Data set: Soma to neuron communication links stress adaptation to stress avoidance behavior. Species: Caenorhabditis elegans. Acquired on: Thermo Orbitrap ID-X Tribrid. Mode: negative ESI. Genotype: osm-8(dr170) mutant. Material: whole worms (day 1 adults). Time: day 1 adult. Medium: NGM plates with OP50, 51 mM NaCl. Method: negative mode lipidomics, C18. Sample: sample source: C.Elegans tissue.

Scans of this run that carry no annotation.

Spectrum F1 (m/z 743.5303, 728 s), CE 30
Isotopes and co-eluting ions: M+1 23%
strong (>30%): 279.234 280.238 281.244 282.246
medium (5-30%): 168.047 196.801 356.777

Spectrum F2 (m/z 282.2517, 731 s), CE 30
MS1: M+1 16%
strong (>30%): 282.251
medium (5-30%): 61.479 74.521 83.049 119.765 224.960

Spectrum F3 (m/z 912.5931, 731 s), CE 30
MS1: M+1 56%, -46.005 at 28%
strong (>30%): 141.017
medium (5-30%): 139.082 159.022 261.925 279.235 390.720 486.288 505.322 647.532

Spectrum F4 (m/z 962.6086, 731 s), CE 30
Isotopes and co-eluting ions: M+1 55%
strong (>30%): 141.017
medium (5-30%): 163.867 420.851 897.343

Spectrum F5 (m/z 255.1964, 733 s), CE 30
strong (>30%): 255.198
medium (5-30%): 87.008

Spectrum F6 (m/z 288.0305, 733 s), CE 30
strong (>30%): 59.014
medium (5-30%): 185.963 203.973 227.973
weak (<5%): 228.982

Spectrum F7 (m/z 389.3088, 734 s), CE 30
strong (>30%): 59.014
medium (5-30%): 62.558 66.356 81.599 87.009 101.634 130.408 273.199

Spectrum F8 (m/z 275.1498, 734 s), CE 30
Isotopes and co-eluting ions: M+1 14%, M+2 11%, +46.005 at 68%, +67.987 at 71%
strong (>30%): 59.014 87.060 93.935 143.071 275.152
medium (5-30%): 144.814

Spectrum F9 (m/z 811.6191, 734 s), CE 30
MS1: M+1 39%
strong (>30%): 241.217 288.293
medium (5-30%): 466.297 737.588
weak (<5%): 289.297 588.746

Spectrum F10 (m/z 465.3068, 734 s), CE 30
strong (>30%): 59.014 61.988
medium (5-30%): 84.892 121.030 288.809

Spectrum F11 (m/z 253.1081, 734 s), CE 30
strong (>30%): 209.155
medium (5-30%): 65.892 119.839 171.104 228.232

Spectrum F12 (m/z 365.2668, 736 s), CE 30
strong (>30%): 283.264
medium (5-30%): 59.014 107.933 179.148
